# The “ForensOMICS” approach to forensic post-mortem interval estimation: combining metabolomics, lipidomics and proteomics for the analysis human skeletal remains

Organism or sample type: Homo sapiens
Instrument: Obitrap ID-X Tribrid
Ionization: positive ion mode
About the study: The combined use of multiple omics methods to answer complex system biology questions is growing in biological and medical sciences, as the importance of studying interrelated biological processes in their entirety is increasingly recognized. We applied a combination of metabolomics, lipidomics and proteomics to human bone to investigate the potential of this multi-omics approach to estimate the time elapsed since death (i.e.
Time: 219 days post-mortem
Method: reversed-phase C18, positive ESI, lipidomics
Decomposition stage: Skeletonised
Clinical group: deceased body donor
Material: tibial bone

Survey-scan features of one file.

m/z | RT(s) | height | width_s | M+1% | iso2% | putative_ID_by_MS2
670.6336 | 577 | 6.0e6 | 5 | 42 | 11 | C41H83NO5 [M+H]+
682.6335 | 577 | 1.7e6 | 5 | 43 | 11 | C42H83NO5 [M+H]+
608.5968 | 577 | 1.2e6 | 5 | 43 | - | Cer 39:1;O2, C39H77NO3 [M+H]+
815.6985 | 578 | 1.3e7 | 5 | 49 | 14 | C47H95N2O6P [M+H]+
828.6904 | 582 | 1.8e6 | 5 | 57 | 14 | C48H93NO9 [M+H]+
744.5908 | 582 | 2.6e6 | 4 | 46 | - |
535.5054 | 582 | 2.0e6 | 5 | 34 | - |
1080.7978 | 582 | 1.1e6 | 8 | 56 | 18 |
714.6596 | 584 | 1.1e6 | 5 | 46 | - |
724.6231 | 585 | 1.5e6 | 6 | 51 | - |
908.7663 | 587 | 1.4e6 | 5 | 68 | 17 |
812.6963 | 590 | 1.5e6 | 5 | 53 | 20 | HexCer 42:1;O2, C48H93NO8 [M+H]+
772.6222 | 590 | 5.8e6 | 5 | 61 | 16 |
744.5917 | 590 | 5.6e6 | 5 | 49 | 14 |
726.6387 | 590 | 2.3e6 | 6 | 39 | 12 |
727.5649 | 590 | 9.4e5 | 5 | 60 | - |
560.5182 | 591 | 1.6e6 | 6 | 55 | 12 |
693.6855 | 592 | 1.2e6 | 7 | 52 | 14 |
648.6280 | 592 | 1.8e7 | 6 | 46 | 10 |
630.6175 | 592 | 4.0e6 | 7 | 48 | - | C42H80NO2+
670.6101 | 592 | 3.0e6 | 5 | 47 | 11 |
906.2569 | 592 | 1.5e6 | 4 | 87 | 71 |
620.5756 | 593 | 8.4e5 | 4 | 59 | - |
644.5947 | 595 | 1.4e6 | 4 | 37 | 13 |
684.6488 | 595 | 5.0e7 | 4 | 47 | 12 | C42H86NO5+
622.6122 | 595 | 1.7e7 | 4 | 44 | 10 | Cer 40:1;O2, C40H79NO3 [M+H]+
604.6020 | 595 | 5.3e6 | 4 | 39 | 22 |
706.6307 | 595 | 2.5e6 | 5 | 44 | 14 |
727.6227 | 595 | 2.2e6 | 6 | 63 | 16 |
743.5630 | 595 | 1.7e6 | 5 | 27 | - |
561.5706 | 595 | 1.6e6 | 6 | - | - |
772.6800 | 595 | 1.4e6 | 5 | 54 | - |
994.8104 | 595 | 1.4e6 | 4 | - | - |
562.5738 | 595 | 9.9e5 | 5 | - | - |
769.5793 | 595 | 9.3e5 | 6 | 56 | - |
829.7153 | 595 | 8.8e5 | 4 | 63 | 36 |
709.6117 | 595 | 8.8e5 | 6 | 51 | - |
729.7069 | 596 | 1.4e6 | 3 | 45 | - |
647.4578 | 597 | 4.5e8 | 5 | 46 | 11 |
545.5760 | 597 | 3.9e6 | 5 | 35 | 7 |
